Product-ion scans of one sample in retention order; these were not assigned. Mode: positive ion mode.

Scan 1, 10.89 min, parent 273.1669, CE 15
81.071 15
110.080 20
148.094 25
162.099 42
165.068 21
170.942 28
187.128 22
189.120 26
199.098 34
216.176 27
234.123 24
243.187 24
247.121 23
273.164 80
273.169 100

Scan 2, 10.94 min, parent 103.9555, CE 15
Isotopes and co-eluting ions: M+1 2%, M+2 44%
78.179 88
81.915 100

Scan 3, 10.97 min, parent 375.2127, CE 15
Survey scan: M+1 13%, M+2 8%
119.060 43
156.047 73
159.095 59
169.999 92
211.031 51
240.033 43
270.862 51
292.190 84
292.203 100
293.215 81
307.088 65
375.212 62

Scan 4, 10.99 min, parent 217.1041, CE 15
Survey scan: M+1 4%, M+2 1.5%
55.051 36
57.085 36
63.064 33
76.930 32
77.978 70
80.007 32
84.981 36
97.994 47
100.017 37
105.086 100
131.910 68
132.079 37
133.081 42
134.059 49
135.093 98
136.025 40
147.079 38
158.085 42
163.880 36
167.943 58
171.964 33
174.097 42
184.084 40
187.833 31
191.075 41
191.996 32
194.795 56
197.052 65
197.166 62
197.845 75
197.995 36
198.033 36
199.760 35
201.113 86
203.090 41
204.083 48

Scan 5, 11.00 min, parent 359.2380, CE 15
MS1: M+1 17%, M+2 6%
160.120 4
178.793 6
184.977 6
210.126 7
225.185 6
234.084 6
235.771 7
271.788 7
276.114 12
279.054 4
297.297 9
304.295 14
313.206 5
313.357 5
319.707 4
328.932 4
347.099 5
347.374 7
348.265 9
349.029 5
359.238 100

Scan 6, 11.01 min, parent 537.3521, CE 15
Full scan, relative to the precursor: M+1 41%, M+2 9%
112.894 81
170.006 67
217.899 36
230.924 69
256.264 69
258.953 45
269.078 57
272.931 57
283.048 57
287.773 81
299.694 45
315.265 45
315.347 100
339.355 86
344.015 38
345.974 74
355.803 33
389.086 86
425.235 62
426.017 36
450.258 43
471.137 45
472.872 67
474.891 79
486.415 88
508.101 48
508.165 57
508.263 43
522.458 43
523.268 55

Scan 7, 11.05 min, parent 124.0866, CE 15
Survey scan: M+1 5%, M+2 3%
51.906 46
67.898 42
68.053 35
74.987 29
78.100 94
81.930 100
82.065 71
83.977 29
86.877 49
90.120 52
92.111 27
97.123 33
100.858 36
103.096 42
107.059 31
112.948 71
124.087 60

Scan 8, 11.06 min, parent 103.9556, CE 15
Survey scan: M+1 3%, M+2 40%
58.134 39
67.728 100

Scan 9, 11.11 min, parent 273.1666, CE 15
121.090 30
136.110 70
145.074 23
161.104 28
163.073 100
166.068 32
175.124 27
176.089 44
180.074 21
186.093 21
191.810 27
197.019 32
202.110 97
215.109 31
217.106 30

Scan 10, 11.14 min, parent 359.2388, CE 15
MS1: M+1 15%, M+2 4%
122.923 5
141.950 8
153.069 10
186.913 6
186.997 7
187.922 8
217.049 11
220.922 8
233.046 6
250.914 9
258.184 17
258.855 49
263.203 11
287.876 10
293.956 12
297.954 14
299.331 8
303.345 7
317.172 7
324.654 13
341.012 7
343.680 9
359.239 100

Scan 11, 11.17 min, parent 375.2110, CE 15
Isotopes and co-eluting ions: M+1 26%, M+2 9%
124.071 51
164.083 39
185.805 37
195.121 37
226.970 100
240.037 46
243.889 78
255.229 54
275.173 46
320.219 46
328.238 56
357.165 46

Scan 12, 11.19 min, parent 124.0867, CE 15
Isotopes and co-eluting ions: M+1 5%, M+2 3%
51.055 26
53.025 36
57.024 53
58.989 45
62.075 38
72.062 31
73.928 22
75.071 39
79.876 21
80.072 34
81.045 37
84.929 27
86.967 47
96.976 24
99.923 60
106.897 28
112.132 21
113.119 29
115.089 28
115.968 46
117.952 22
121.914 34
124.085 100

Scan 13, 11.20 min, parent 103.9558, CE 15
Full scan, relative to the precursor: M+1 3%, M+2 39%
76.983 100

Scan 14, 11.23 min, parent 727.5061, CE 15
169.027 5
180.095 3
234.805 8
248.834 4
267.900 4
292.678 5
299.150 7
312.874 3
320.262 6
321.929 5
334.897 3
472.152 4
530.339 5
534.733 6
584.385 6
597.848 3
630.564 9
659.370 7
661.061 4
714.987 6
727.503 100

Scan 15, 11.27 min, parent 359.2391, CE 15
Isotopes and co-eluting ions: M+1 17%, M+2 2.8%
54.053 19
56.956 15
63.009 14
83.993 14
99.052 14
104.101 17
127.138 16
151.065 22
151.807 12
154.803 23
173.018 12
174.198 13
181.790 19
181.905 17
186.995 12
189.010 23
202.116 14
203.766 14
220.047 14
233.228 14
234.759 14
240.175 14
242.096 12
252.040 14
269.756 13
287.730 20
288.930 13
304.080 12
306.665 14
307.083 12
327.788 14
334.153 15
341.945 16
347.698 23
355.857 23
359.240 100

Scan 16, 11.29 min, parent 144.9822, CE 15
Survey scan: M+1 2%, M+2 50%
75.928 74
98.102 65
102.047 79
103.960 47
105.044 94
105.954 59
106.958 62
128.057 88
132.067 100
132.082 88

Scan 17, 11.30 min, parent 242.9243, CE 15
96.067 79
107.072 47
119.072 66
122.086 87
124.086 64
138.094 40
140.056 70
145.056 42
149.026 60
160.094 62
162.104 57
172.081 43
174.102 62
174.992 55
183.080 47
186.129 36
187.097 62
199.098 45
202.155 100
203.136 43
211.056 61
211.062 22
226.079 60
227.094 43
227.124 87

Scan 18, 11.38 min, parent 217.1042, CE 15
50.989 39
52.003 84
54.017 59
55.049 38
59.909 100
59.987 39
59.994 51
64.075 66
73.052 59
76.026 49
79.023 38
85.947 56
90.981 61
94.899 47
100.093 57
104.850 44
108.967 92
113.037 77
114.049 56
130.133 38
132.153 84
134.944 46
136.036 57
138.069 64
140.069 48
148.911 57
149.108 98
163.068 64
163.081 52
166.079 66
181.039 61
190.098 93
201.114 67
213.084 51
215.095 46
217.103 80

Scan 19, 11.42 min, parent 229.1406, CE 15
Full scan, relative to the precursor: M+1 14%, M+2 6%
95.059 64
107.061 28
108.080 26
109.078 32
130.068 35
132.082 32
145.076 51
146.095 43
147.091 43
156.081 34
160.087 38
161.073 55
173.095 38
176.118 30
195.105 28
197.107 28
199.102 38
201.116 28
203.097 51
217.063 87
229.145 100

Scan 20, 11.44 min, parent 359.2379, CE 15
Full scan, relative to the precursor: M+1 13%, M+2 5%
147.102 8
170.940 4
279.120 3
300.307 7
313.193 3
328.952 11
343.142 5
359.242 100

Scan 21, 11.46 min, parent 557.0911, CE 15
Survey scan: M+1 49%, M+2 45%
55.946 12
93.935 9
99.034 9
159.007 10
164.144 10
174.127 9
241.957 8
252.034 12
272.717 10
287.006 9
290.761 12
293.243 8
304.733 12
306.677 15
313.048 8
346.661 11
367.976 25
374.146 9
396.352 11
396.829 8
409.083 9
420.032 8
432.871 8
434.447 11
435.997 8
440.269 9
445.416 10
454.907 8
455.901 10
456.294 9
476.565 9
503.236 9
519.659 10
539.073 9
540.929 14
557.087 100

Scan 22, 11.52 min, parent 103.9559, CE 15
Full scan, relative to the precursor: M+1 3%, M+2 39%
57.051 61
58.934 60
62.893 67
64.966 61
68.930 42
72.040 47
72.966 44
76.053 58
78.035 75
78.089 69
83.089 42
86.971 53
90.919 39
91.065 100
91.868 67
99.941 39

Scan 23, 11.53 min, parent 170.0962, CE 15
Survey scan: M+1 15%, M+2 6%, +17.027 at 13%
93.056 27
93.060 6
97.947 11
109.074 16
116.053 28
118.061 12
119.062 28
119.073 28
127.058 38
128.061 17
130.964 14
131.079 20
138.092 23
150.912 21
152.062 11
155.061 14
157.086 45
158.098 29
170.098 100

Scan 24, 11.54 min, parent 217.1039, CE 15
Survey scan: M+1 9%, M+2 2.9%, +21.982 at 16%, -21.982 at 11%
54.032 42
96.087 48
115.056 52
122.088 44
123.078 37
124.085 29
134.081 55
136.088 42
145.086 67
147.094 60
159.072 100
174.100 48
175.102 54
175.121 31
177.065 54
187.045 27
188.106 38
190.133 63
204.081 65
217.102 56

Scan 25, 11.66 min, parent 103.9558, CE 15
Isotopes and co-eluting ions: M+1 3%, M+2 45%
52.059 38
62.988 51
64.086 77
65.095 58
71.054 62
76.920 67
78.039 51
79.112 46
88.043 36
91.104 100
93.043 82
95.099 38
96.025 41

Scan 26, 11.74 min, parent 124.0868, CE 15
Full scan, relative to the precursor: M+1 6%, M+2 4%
51.078 28
55.962 82
59.942 25
60.080 30
67.094 33
72.990 23
99.017 20
108.939 33
109.052 38
112.032 71
119.076 93
124.089 100

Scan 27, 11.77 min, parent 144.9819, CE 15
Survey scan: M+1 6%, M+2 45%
62.929 68
103.958 34
104.049 100
131.072 66

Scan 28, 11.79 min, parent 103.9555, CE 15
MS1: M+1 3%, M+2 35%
51.013 45
56.994 63
57.941 39
58.887 74
63.063 42
77.056 100
87.970 47
90.035 97
95.019 49
95.133 37
98.865 42
99.057 50
100.052 37

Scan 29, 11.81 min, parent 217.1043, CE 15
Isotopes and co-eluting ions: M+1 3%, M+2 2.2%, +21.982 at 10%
96.087 52
108.066 78
109.012 21
115.055 46
117.070 54
118.068 60
144.080 34
162.126 27
170.063 36
173.108 43
173.192 36
176.119 37
176.124 49
178.136 31
180.073 34
204.081 22
209.007 52
217.103 100

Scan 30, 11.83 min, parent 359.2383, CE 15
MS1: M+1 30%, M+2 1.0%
102.974 3
210.073 5
253.194 4
267.887 3
273.093 3
280.107 3
284.204 4
315.202 5
316.134 7
356.847 3
359.241 100

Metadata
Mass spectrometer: Waters SYNAPT G2-S
